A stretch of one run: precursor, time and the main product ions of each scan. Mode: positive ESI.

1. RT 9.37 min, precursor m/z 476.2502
200.2371 999
155.0724 303
433.2075 269
98.9857 242
201.2436 203
173.0831 55
95.0872 40
136.8209 33
134.0269 32
233.1976 32
87.0929 31
156.0757 29

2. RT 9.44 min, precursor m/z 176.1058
135.0791 999
134.0712 669
176.1059 636
82.0531 409
95.0608 328
136.0864 269
135.0667 234
94.0530 157
136.0742 143
137.0820 135
161.0819 126
110.0715 123
122.0714 117
93.0452 113
120.0557 97
108.0685 88
149.0823 85
109.0764 85
137.0946 70
153.0893 69
108.0562 68
83.0607 61

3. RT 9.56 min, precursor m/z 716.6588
283.2628 999
309.2778 742
103.0756 386
133.0857 213
89.0611 209
147.1028 103
309.2455 77
95.0867 42
577.3893 38
523.5286 36
536.0154 33
455.0468 32
115.0811 31
147.0485 30
329.1489 29
97.1022 28
117.0924 27
115.0882 27

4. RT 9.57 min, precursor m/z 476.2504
200.2371 999
155.0701 256
433.2061 253
201.2438 218
173.0830 94
434.2151 41
98.9853 38
431.3550 35
374.1653 34
130.1601 29
87.0927 29
367.9139 26
85.0774 25
237.7998 24
167.8846 24
217.1091 24
83.0503 22
269.8906 22

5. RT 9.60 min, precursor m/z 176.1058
135.0789 999
134.0712 597
176.1057 594
82.0530 337
95.0607 259
136.0862 219
135.0667 184
94.0529 160
136.0740 108
93.0451 106
137.0819 100
161.0820 100
108.0684 99
122.0713 91
110.0715 90
153.0893 75
120.0557 75
109.0764 70
149.0821 67
83.0606 59
108.0561 56
148.0867 51

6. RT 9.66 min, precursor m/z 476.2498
200.2370 999
98.9845 787
155.0722 300
201.2409 236
433.2070 227
217.1094 48
173.0820 42
85.0772 38
87.0928 30
115.9186 30
130.1597 29
92.1107 29
405.6977 27

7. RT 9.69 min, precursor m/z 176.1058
135.0791 999
176.1057 568
134.0713 529
82.0531 291
95.0608 226
136.0861 148
94.0530 138
161.0819 90
93.0452 81
108.0684 78
153.0895 75
137.0820 70
122.0714 70
120.0557 64
136.0741 61
110.0715 61
149.0818 54
83.0609 45
109.0766 43
97.0764 40
108.0563 40
137.0945 35

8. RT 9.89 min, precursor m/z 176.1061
135.0790 999
176.1056 624
134.0712 515
82.0530 312
95.0608 214
94.0530 140
136.0858 112
108.0684 84
161.0819 82
93.0451 70
153.0894 68
120.0557 60
137.0821 54
136.0741 49
122.0714 49
110.0715 48
149.0821 41
83.0609 40
109.0767 34
97.0764 32
148.0867 31
137.0946 29

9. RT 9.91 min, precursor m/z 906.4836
103.0757 999
147.1033 164
89.0602 132
95.0173 88
147.0474 83
225.0459 75
299.0663 73
91.0586 65
167.0579 61
359.0347 61
133.0875 61
104.0801 48
87.0450 28
447.3564 23
239.0979 22
355.0743 22
344.9793 21
300.0636 21
311.1031 19
200.2398 19
285.0141 17
195.0524 17

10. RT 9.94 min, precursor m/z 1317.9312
103.0756 999
1317.9272 598
147.1030 173
89.0609 64
350.2053 47
1122.5358 46
211.1624 37
147.0487 36

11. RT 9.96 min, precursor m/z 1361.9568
103.0756 999
1361.9618 850
147.1033 236
89.0607 75
95.0170 54
310.2876 54
645.7596 48
147.0483 47
159.7999 45

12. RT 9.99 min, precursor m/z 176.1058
135.0790 999
176.1056 556
134.0712 553
82.0530 336
95.0607 231
94.0529 166
136.0854 115
108.0684 102
161.0818 92
93.0451 82
120.0557 72
153.0894 63
136.0739 48
137.0819 47
122.0713 47
83.0608 46
110.0715 43
149.0820 42
109.0768 35
97.0764 34
148.0866 30
96.0689 30

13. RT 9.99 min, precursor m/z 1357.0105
309.2782 999
310.2815 194
103.0757 123
89.0601 49
81.0704 48
353.3110 39
95.0869 36
83.0868 33
309.2293 31
335.2989 29
147.1032 29
109.1025 27
133.0875 24
117.0923 23
97.1025 22
87.0454 21
93.0708 11

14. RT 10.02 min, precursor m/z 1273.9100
1273.9097 999
103.0757 664
147.1032 114
89.0609 76
309.2826 46
310.2861 38
104.0803 29
95.0173 29
115.0763 28
1029.6659 28
934.3173 28
225.0448 27
133.0872 25
674.5647 23
210.1422 22
104.9217 19

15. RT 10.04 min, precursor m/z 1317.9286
1317.9347 999
103.0767 749
147.1019 211
89.0608 59
309.2816 54
95.0169 40
225.0461 36
1012.3311 36
623.2728 35
1187.0034 35
147.0483 34
553.9654 32
153.1294 29

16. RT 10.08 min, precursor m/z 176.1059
135.0790 999
176.1056 590
134.0712 543
82.0531 300
95.0608 207
94.0530 152
136.0857 113
108.0685 87
161.0819 83
93.0451 76
153.0894 69
120.0557 61
136.0741 49
122.0713 48
110.0715 43
137.0820 43
149.0821 41
83.0609 40
97.0764 34
109.0766 34
148.0866 30
107.0607 29

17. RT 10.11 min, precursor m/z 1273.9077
1273.9073 999
103.0756 475
147.1025 97
991.6586 36
89.0605 34
310.2818 32
133.0862 25
309.2783 23
479.0691 22
421.3994 20
447.3446 20
371.8249 18
182.9313 18
267.9867 18
329.8290 16
101.0505 14

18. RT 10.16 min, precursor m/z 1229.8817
1229.8829 999
103.0756 378
310.2832 52
147.1023 48
309.2798 42
947.6215 27
89.0604 25
453.9158 18
454.2224 15
133.0865 15
822.0526 14
1088.6094 14
311.2877 14
95.0166 13
442.8565 12
297.0467 11
105.0840 11
140.1374 10

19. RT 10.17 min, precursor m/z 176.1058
135.0790 999
134.0712 627
176.1056 556
82.0530 380
95.0608 251
94.0530 186
136.0855 119
108.0684 109
93.0451 102
161.0819 97
120.0557 75
137.0820 56
153.0894 55
122.0714 54
83.0609 50
136.0740 50
149.0821 43
110.0715 40
148.0865 36
107.0607 36
96.0689 35
109.0767 34

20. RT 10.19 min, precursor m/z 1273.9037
1273.9075 999
103.0756 844
147.1034 157
89.0608 50
1035.1780 46
95.0167 44
1045.4720 42
133.0870 39
104.0796 37
91.0581 37
183.8860 36
158.9253 34
147.1382 33

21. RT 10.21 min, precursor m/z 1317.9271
103.0757 999
147.1029 176
1317.9282 165
89.0609 99
775.7311 71
201.7997 57
347.0451 54
781.1011 53
303.9161 48
95.0170 46
166.0432 44
82.8752 40

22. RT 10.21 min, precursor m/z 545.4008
200.2370 999
270.3152 170
201.2404 153
271.3234 32
200.2112 31
85.0769 16
116.1442 14
112.0879 10

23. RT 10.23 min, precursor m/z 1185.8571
1185.8562 999
103.0768 306
147.1016 62
903.6163 34
133.0876 32
95.0170 20
89.0608 19
309.2823 17
147.0486 16
117.0918 15
311.2890 14
310.2848 14
104.0796 10
517.3374 10
87.0451 8
786.4058 8
106.9573 7
83.1105 7

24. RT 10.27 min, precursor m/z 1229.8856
1229.8833 999
103.0757 491
147.1029 84
95.0164 31
89.0603 31
309.2827 28
1224.4579 25
1078.2954 23
1075.9338 22
947.6226 22
667.4473 22
1091.5470 21
884.8409 21
310.2838 19
724.8401 19
883.2120 19
166.1965 18
91.0584 17

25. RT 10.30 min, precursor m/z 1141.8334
1141.8300 999
103.0757 517
147.1036 71
89.0608 44
859.5884 40
95.0171 37
309.2831 26
310.2855 25
133.0865 15
104.0798 15
688.6627 14
117.0918 13
143.8979 12
169.9475 12
147.0490 12
75.0762 11
300.0647 11
90.0643 10

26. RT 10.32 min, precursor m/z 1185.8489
1185.8564 999
103.0757 387
147.1022 57
89.0606 46
903.6062 24
309.2816 24
133.0861 16
225.0457 15
147.0477 15
104.0793 14
91.0580 14
91.9227 14
1145.2659 14
416.1288 13
934.4824 12
427.7066 11
95.0162 10
201.7969 10

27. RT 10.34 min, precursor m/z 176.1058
135.0791 999
134.0713 593
176.1057 593
82.0531 322
95.0608 240
136.0862 169
94.0530 167
161.0820 94
93.0452 92
108.0684 91
136.0741 73
122.0714 73
137.0821 67
120.0557 66
153.0895 62
110.0715 61
149.0822 58
109.0766 51
83.0609 47
97.0764 46
108.0563 41
148.0866 40

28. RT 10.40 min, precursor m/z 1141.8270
1141.8292 999
103.0756 398
147.1035 67
310.2871 39
859.5831 17
147.0489 17
89.0610 15
309.2817 13
225.0460 13
1089.0266 13
95.0169 13
104.0802 12
87.0452 11
459.8246 11
201.8384 10
82.8682 9
93.0375 9

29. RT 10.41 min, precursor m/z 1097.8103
1097.8032 999
103.0756 443
147.1014 92
89.0611 58
133.0870 38
95.0170 35
147.0479 25
309.2823 21
104.0797 19
359.0335 17
299.0638 15
310.2852 14
815.5607 14
87.0451 14
91.0589 14
827.8957 12
311.2896 12
724.9583 12
509.7993 11
439.8551 10
237.7764 10
135.9522 9

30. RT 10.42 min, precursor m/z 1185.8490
1185.8561 999
103.0757 923
147.1034 166
95.0170 100
89.0608 60
104.0800 59
147.0483 38
447.3515 38
310.2882 33
167.0576 32
528.8719 31
129.0299 29
130.1213 26
186.1727 24
117.0922 24

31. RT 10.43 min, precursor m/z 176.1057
135.0790 999
134.0712 603
176.1054 568
82.0530 309
95.0608 249
136.0860 178
94.0530 162
135.0668 133
161.0819 98
108.0685 96
93.0451 95
136.0741 87
137.0820 75
120.0557 72
110.0715 71
122.0713 70
153.0894 67
149.0821 60
109.0764 54
83.0609 49
97.0764 47
148.0866 43

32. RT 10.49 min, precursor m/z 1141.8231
1141.8274 999
103.0757 502
147.1034 88
89.0609 69
147.0486 27
133.0867 25
310.2842 25
95.0171 23
104.0796 20
859.5889 20
307.2258 16
225.0441 15
167.0585 15
775.6622 15
358.8722 14
442.8290 14

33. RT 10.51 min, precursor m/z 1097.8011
1097.8027 999
103.0756 447
147.1034 88
89.0611 44
310.2873 43
104.0801 36
815.5617 21
225.0452 21
133.0869 21
95.0171 15
309.2810 13
147.0479 13
87.0452 13
447.3551 12
560.9456 11
579.4125 11
319.7938 11
402.2793 11
416.1281 11
477.8162 9

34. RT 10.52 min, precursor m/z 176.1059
135.0790 999
176.1056 658
134.0712 528
82.0530 320
95.0607 204
94.0530 140
136.0856 137
161.0818 90
108.0684 79
93.0452 77
153.0894 75
137.0819 68
136.0738 63
110.0715 56
122.0714 53
120.0557 53
149.0819 42
83.0608 39
109.0766 38
97.0763 37
148.0866 36
108.0563 32

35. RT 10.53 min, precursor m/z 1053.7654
1053.7782 999
103.0756 620
147.1017 120
95.0172 55
147.0491 52
89.0610 47
225.0442 36
299.0653 27
133.0872 23
104.0794 23
239.0969 20
167.0565 19
355.0751 18
169.0365 16
724.4040 15
466.7214 15
1046.2452 15
195.0523 15
91.0581 15
1039.4191 14
107.0547 14
454.3077 14

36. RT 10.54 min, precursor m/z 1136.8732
309.2783 999
310.2816 189
103.0756 180
95.0860 44
83.0861 42
81.0713 37
147.1035 34
97.1017 31
89.0611 28
309.2296 28
109.1027 25
353.3125 23
133.0877 23
311.2951 20
447.3520 17
123.1179 10
95.0170 10

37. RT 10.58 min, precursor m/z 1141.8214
103.0756 999
1141.8313 625
147.1033 146
89.0609 99
359.0325 50
147.0487 44
95.0172 38
849.0486 35
104.0796 34
758.0621 34
600.3931 32
1111.1040 31
373.0448 30
777.3277 30
333.1954 30
550.0554 30
435.0047 28
163.8328 25
91.0583 24
82.9633 24

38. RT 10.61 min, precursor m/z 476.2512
200.2370 999
201.2403 218
155.0704 207
433.2152 110
130.1599 55
173.0819 30
389.1878 23
434.2155 22
90.9774 20
329.2217 20
85.0771 19
134.9875 18
242.0761 17

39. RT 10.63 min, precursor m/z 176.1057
135.0790 999
134.0712 606
176.1057 531
82.0530 320
95.0608 218
94.0530 155
136.0860 148
108.0684 93
93.0451 89
161.0819 87
120.0557 69
136.0741 67
137.0820 62
110.0715 59
122.0714 59
153.0894 58
149.0818 51
83.0609 43
97.0764 43
109.0767 41
148.0868 35
96.0689 33

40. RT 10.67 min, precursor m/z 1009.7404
1009.7515 999
103.0757 578
147.1015 130
89.0611 78
95.0169 27
299.0664 27
133.0872 26
147.0484 24
447.3560 18
650.1882 18
87.0452 14
84.8687 13
158.8970 13

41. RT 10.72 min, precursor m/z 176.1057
135.0790 999
176.1055 719
134.0712 548
82.0530 414
95.0607 244
94.0529 159
136.0854 117
161.0818 104
108.0684 102
93.0451 78
120.0556 76
153.0894 71
137.0819 57
136.0740 56
122.0713 51
110.0715 49
149.0820 44
83.0609 42
97.0764 34
109.0767 34
148.0866 34
96.0689 33

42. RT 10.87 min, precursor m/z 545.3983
200.2370 999
270.3150 208
201.2405 153
271.3182 54
116.1449 30
90.9779 27

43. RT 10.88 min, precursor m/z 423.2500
359.2083 999
189.0057 887
174.9923 871
173.0131 566
177.0080 506
377.2262 484
203.0210 363
116.9721 302
158.9950 294
361.2052 290
379.2226 250
360.2174 245
341.2048 239
116.9861 228
191.0036 215
185.0131 201
187.0288 186
176.9883 186
145.0175 172
199.0288 171
131.0016 168
143.0018 167

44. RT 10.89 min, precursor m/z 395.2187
349.1884 999
331.1770 972
189.0056 887
174.9922 813
177.0054 525
173.0105 509
333.1727 361
116.9734 341
158.9970 310
367.1973 291
187.0262 279
332.1833 273
203.0241 271
313.1713 268
351.1916 248
209.0865 239
191.0034 233
131.0018 225
176.9874 218
145.0172 215
199.0293 206
116.9860 205

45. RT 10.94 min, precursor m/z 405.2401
130.1590 999
330.8190 241
332.8213 232
360.8101 141
358.8145 127
200.2371 104
331.8187 100
131.1630 89
342.8062 66
302.8297 63
155.0701 61
304.8255 60
389.1870 60
359.8222 50
173.0830 38
348.8336 37
350.8333 37
340.8094 36
116.9731 32
314.8298 19
316.8245 17
312.8117 16

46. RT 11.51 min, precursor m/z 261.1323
155.0700 999
237.9081 463
261.1320 385
173.0808 312
149.0234 305
84.9602 253
111.0455 206
83.0504 137
127.0770 87
208.8856 75
156.0753 71
256.8888 68
129.0557 67
255.9216 64
224.9010 61
206.8899 60
114.0923 60
256.8553 54
159.9704 54
255.8859 49
197.8764 46
116.9645 43

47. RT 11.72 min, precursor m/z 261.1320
155.0722 999
237.9120 449
261.1316 432
173.0831 294
149.0237 290
111.0456 261
84.9610 200
83.0503 99
255.9225 80
156.0746 80
149.0145 61
114.0926 59
129.0555 52
127.0767 52
254.7709 49
84.9564 48
87.0454 42

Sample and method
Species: Homo sapiens
MS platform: Q Exactive
Preparation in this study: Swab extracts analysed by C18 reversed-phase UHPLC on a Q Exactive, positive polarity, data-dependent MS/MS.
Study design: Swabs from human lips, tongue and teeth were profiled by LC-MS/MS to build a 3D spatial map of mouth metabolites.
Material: mouth swab
Method: C18 RP-UHPLC, Q Exactive, positive mode
Dataset: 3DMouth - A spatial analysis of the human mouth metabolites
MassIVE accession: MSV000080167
